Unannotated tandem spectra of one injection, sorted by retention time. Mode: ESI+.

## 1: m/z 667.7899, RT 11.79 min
vs (over 50%) at m/z 667.7894.
w (up to 4%) at m/z 311.2975, 123.0415, 563.3832.

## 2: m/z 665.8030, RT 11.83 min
vs (over 50%) at m/z 663.4619, 380.2439, 447.2930, 371.2441, 389.2539, 663.4263, 438.2908, 209.0752, 409.2697, 496.3374, 467.3081.
s (15 to 50%) at m/z 505.3481, 662.2179, 123.0430, 381.2479, 181.0829, 313.1967, 137.0594, 311.2980, 563.3828, 249.1114, 663.2167.

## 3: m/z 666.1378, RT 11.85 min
vs (over 50%) at m/z 663.4692, 380.2458, 563.3812, 447.2921.
s (15 to 50%) at m/z 389.2542, 216.9237, 351.2209, 467.3102, 505.3277, 158.9646, 621.4176, 226.9504, 506.3336, 525.8635, 467.8109, 438.2838, 664.4332, 662.8137, 409.2691, 175.1322.

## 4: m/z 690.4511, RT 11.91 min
vs (over 50%) at m/z 687.4438.
s (15 to 50%) at m/z 667.7875, 667.4539, 668.1236, 688.4457.
m (4 to 15%) at m/z 686.4407, 687.1392, 668.4586, 668.7924, 686.7945.
w (up to 4%) at m/z 687.8002, 216.9249, 223.0948, 158.9639, 239.0903, 688.3851, 672.7736, 255.1213, 209.0747, 351.1780.

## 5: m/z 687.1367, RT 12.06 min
vs (over 50%) at m/z 687.1362.
s (15 to 50%) at m/z 685.4369.
w (up to 4%) at m/z 667.4487, 667.7978, 668.1238, 559.5161, 123.0416, 216.9256, 380.2439, 197.0770, 255.1260, 496.3313, 90.9772, 679.4561, 505.3228, 342.2141, 226.9545, 132.9868.

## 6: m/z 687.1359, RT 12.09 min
vs (over 50%) at m/z 687.1367.
s (15 to 50%) at m/z 685.4367.
w (up to 4%) at m/z 559.5152, 667.7843, 438.2860, 668.1236, 505.3347, 447.2965, 123.0446, 117.0935, 226.9486.

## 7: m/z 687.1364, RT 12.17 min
vs (over 50%) at m/z 687.1360.
m (4 to 15%) at m/z 685.4365.
w (up to 4%) at m/z 117.0915.

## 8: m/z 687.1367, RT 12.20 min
vs (over 50%) at m/z 687.1358.
m (4 to 15%) at m/z 685.4382.
w (up to 4%) at m/z 467.3056, 438.2892.

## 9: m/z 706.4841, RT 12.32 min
vs (over 50%) at m/z 706.4854.
s (15 to 50%) at m/z 686.7996, 687.1411, 687.4687.
m (4 to 15%) at m/z 687.8064.
w (up to 4%) at m/z 703.4539, 688.1395, 237.1086, 136.0469, 226.9503, 295.1494, 267.1277, 137.0554, 107.9628, 195.1006, 253.1052, 413.1754, 303.1569.

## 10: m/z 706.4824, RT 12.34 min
vs (over 50%) at m/z 706.4821.
s (15 to 50%) at m/z 686.8004, 687.1336.
m (4 to 15%) at m/z 687.4731.
w (up to 4%) at m/z 226.9502, 687.8063, 158.9641, 197.0774, 329.1590, 703.4299, 195.0973, 216.9269, 213.0102, 200.9483, 255.1265.

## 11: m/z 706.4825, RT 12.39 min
vs (over 50%) at m/z 706.4824.
m (4 to 15%) at m/z 686.7994, 687.1349.
w (up to 4%) at m/z 687.4706, 687.8018, 239.0912, 132.9880, 195.1007, 226.9499, 197.0785, 703.4857, 237.1103, 458.3052, 704.1947, 158.9695, 409.2611, 329.1962.

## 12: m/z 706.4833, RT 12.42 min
vs (over 50%) at m/z 706.4835.
w (up to 4%) at m/z 687.1359, 686.7951, 687.4697, 525.3482, 181.0805, 216.9189, 545.3712, 158.9633, 438.2935, 703.5750, 123.0391, 311.1476, 687.8127.

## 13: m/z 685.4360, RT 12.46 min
vs (over 50%) at m/z 685.4388.
m (4 to 15%) at m/z 226.9483, 683.4368, 197.0763, 683.6356, 381.1490, 329.1751, 181.0863, 285.1320.

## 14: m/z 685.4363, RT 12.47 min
vs (over 50%) at m/z 685.4366.
m (4 to 15%) at m/z 158.9626, 226.9553, 683.4282, 195.0928, 243.9413, 162.9968, 237.1100, 107.9674, 251.0857, 682.4646, 249.1085, 197.0817, 233.1146.

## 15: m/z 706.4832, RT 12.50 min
vs (over 50%) at m/z 706.4833.
w (up to 4%) at m/z 438.2882, 525.8547.

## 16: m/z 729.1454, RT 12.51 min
vs (over 50%) at m/z 706.4822, 706.8187, 706.1481.
s (15 to 50%) at m/z 707.1517, 685.4358, 686.4399.
m (4 to 15%) at m/z 707.4882, 226.9519, 132.9881, 367.1725.
w (up to 4%) at m/z 725.4994, 727.5977, 725.8235, 726.4882, 123.0441, 137.0591, 158.9629, 253.1403, 181.0816, 107.9667, 209.0811, 397.1759.

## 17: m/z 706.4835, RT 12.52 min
vs (over 50%) at m/z 706.4833.
w (up to 4%) at m/z 467.3085.

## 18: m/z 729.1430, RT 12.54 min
vs (over 50%) at m/z 706.4838, 706.1487, 706.8170.
s (15 to 50%) at m/z 685.4384, 707.1492, 686.4393, 707.4858.
m (4 to 15%) at m/z 725.8365, 725.4948, 687.4546, 726.1609, 132.9891, 181.0863, 226.9508, 707.8253, 706.2543.
w (up to 4%) at m/z 158.9654, 175.0340, 197.0801, 162.9963, 714.4803, 195.0958.

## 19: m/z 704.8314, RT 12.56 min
vs (over 50%) at m/z 409.2687, 496.3327, 679.4586, 701.5729, 438.2899, 621.4119, 525.8600.
s (15 to 50%) at m/z 226.9497, 505.3430, 467.8072, 447.2916, 525.3561, 429.7858, 158.9687, 467.3031, 389.2523.

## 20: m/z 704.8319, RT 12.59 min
vs (over 50%) at m/z 226.9532, 563.3823, 447.2869, 389.2448, 496.3293, 329.1603, 409.7758, 702.5637, 438.2960, 516.3442, 703.2278, 525.3551.
s (15 to 50%) at m/z 371.2365, 621.4186, 505.3336, 467.3048, 701.1990, 181.0821, 221.1129, 700.9503, 702.9681, 342.2160.

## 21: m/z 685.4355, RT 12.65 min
vs (over 50%) at m/z 685.4344.
m (4 to 15%) at m/z 223.0944, 226.9514, 123.0419, 132.9890, 683.6339, 683.3683, 237.1081, 251.1267, 381.1947.

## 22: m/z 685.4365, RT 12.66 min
vs (over 50%) at m/z 685.4349.
m (4 to 15%) at m/z 683.4456, 209.0788, 107.9677, 226.9497, 181.0842, 193.0840, 158.9658, 137.0590, 216.9223, 253.1367, 307.1541, 123.0439, 683.5775, 239.1277, 184.8848, 237.1171.

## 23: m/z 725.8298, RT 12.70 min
vs (over 50%) at m/z 725.8292.
s (15 to 50%) at m/z 706.1495, 706.4807, 685.4362, 706.8187.
m (4 to 15%) at m/z 686.4415, 707.1508, 123.0405, 707.4825.
w (up to 4%) at m/z 311.1378, 223.0967, 707.8158, 226.9529, 197.0756, 722.5112, 295.1483, 722.4271, 90.9762.

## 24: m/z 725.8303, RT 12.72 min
vs (over 50%) at m/z 725.8314.
s (15 to 50%) at m/z 685.4399, 706.1464.
m (4 to 15%) at m/z 706.4820, 686.4359, 707.1525, 706.8197.
w (up to 4%) at m/z 226.9498, 707.4887, 158.9646, 175.0344, 216.9250, 103.0127, 267.1237, 181.0833, 525.8712, 723.3588.

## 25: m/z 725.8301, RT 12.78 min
vs (over 50%) at m/z 725.8301.
m (4 to 15%) at m/z 685.4341, 706.4855, 706.1509, 686.4402.
w (up to 4%) at m/z 706.8147, 687.4415, 438.2883, 707.1501, 226.9502, 409.2607, 408.2599, 409.7656, 311.1456, 707.7183, 158.9640, 223.0936, 251.1255, 381.1845, 707.4901.

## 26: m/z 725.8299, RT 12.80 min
vs (over 50%) at m/z 725.8292.
m (4 to 15%) at m/z 685.4366, 686.4399.
w (up to 4%) at m/z 706.1500, 706.8173, 706.4825, 707.1545, 132.9856, 90.9779, 158.9656, 687.4324, 123.0415, 707.4879, 525.3497, 438.2884, 191.0297, 453.2012, 204.9881, 163.0700.

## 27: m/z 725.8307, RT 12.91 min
vs (over 50%) at m/z 725.8311.
w (up to 4%) at m/z 685.4362, 686.4395, 438.2854, 496.3320.

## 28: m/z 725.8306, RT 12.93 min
vs (over 50%) at m/z 725.8307.
w (up to 4%) at m/z 685.4350, 686.4389, 467.3047, 438.2856, 409.2654.

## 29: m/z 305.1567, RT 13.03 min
vs (over 50%) at m/z 305.1584.
s (15 to 50%) at m/z 303.1390.

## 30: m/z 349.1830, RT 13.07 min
vs (over 50%) at m/z 349.1837.
m (4 to 15%) at m/z 347.1689, 293.1382, 347.2108, 235.1010.

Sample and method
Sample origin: Homo sapiens
MS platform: maXis
Preparation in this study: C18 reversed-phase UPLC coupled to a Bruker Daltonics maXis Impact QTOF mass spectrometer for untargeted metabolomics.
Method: C18 RP-UPLC, Bruker maXis Impact
Title: ONR Fecal match - ONR Plasma match
